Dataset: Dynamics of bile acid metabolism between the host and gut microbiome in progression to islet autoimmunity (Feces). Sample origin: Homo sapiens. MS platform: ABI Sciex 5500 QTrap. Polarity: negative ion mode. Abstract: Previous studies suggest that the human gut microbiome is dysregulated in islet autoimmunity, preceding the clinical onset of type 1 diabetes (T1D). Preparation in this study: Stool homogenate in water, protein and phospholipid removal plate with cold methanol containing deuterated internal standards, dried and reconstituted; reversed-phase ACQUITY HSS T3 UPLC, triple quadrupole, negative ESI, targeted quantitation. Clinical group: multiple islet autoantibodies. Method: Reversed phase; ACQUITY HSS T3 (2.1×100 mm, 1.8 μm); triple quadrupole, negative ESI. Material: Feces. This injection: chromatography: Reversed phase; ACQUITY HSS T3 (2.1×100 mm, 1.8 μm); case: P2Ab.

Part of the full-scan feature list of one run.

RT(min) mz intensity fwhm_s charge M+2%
3.68 106.904 2.0e4 3 - -
3.72 74.002 8.1e3 3 - -
3.84 106.903 1.0e4 4 - -
3.94 74.002 3.3e4 4 - -
4.15 106.900 1.3e4 4 - -
4.15 106.903 1.2e4 4 - -
4.15 106.902 1.2e4 4 - -
4.16 106.904 1.2e4 4 - -
4.38 106.903 6.3e4 4 - -
4.38 106.900 5.7e4 5 - -
4.38 106.902 5.5e4 5 - -
4.39 106.904 5.9e4 4 - -
4.46 74.003 3.6e3 5 - -
4.48 74.002 3.4e3 5 - -
4.73 106.905 2.6e3 5 - -
4.73 106.903 2.2e3 5 - -
4.73 106.906 2.0e3 5 - -
4.75 106.902 2.3e3 5 - -
4.75 106.900 2.2e3 5 - -
4.94 80.002 7.0e3 12 - -
5.04 74.004 4.0e4 4 - -
5.05 74.003 4.3e4 4 - -
5.12 106.905 4.0e3 4 - -
5.12 106.906 3.9e3 5 - -
5.12 106.901 3.4e3 4 - -
5.23 74.004 4.8e4 5 - -
5.24 74.003 4.7e4 5 - -
5.24 80.003 5.7e3 5 - -
5.26 80.002 6.3e3 5 - -
5.57 74.005 7.2e4 5 - -
5.57 74.007 7.1e4 3 - -
5.57 74.006 6.2e4 5 - -
5.57 106.901 3.1e4 4 - -
5.58 74.004 7.1e4 4 - -
5.64 80.003 6.7e3 8 - -
5.66 106.901 3.8e3 3 - -
5.72 74.008 2.7e3 7 - -
5.88 74.007 1.2e4 5 - -
5.88 74.008 1.2e4 4 - -
5.88 74.006 1.1e4 5 - -
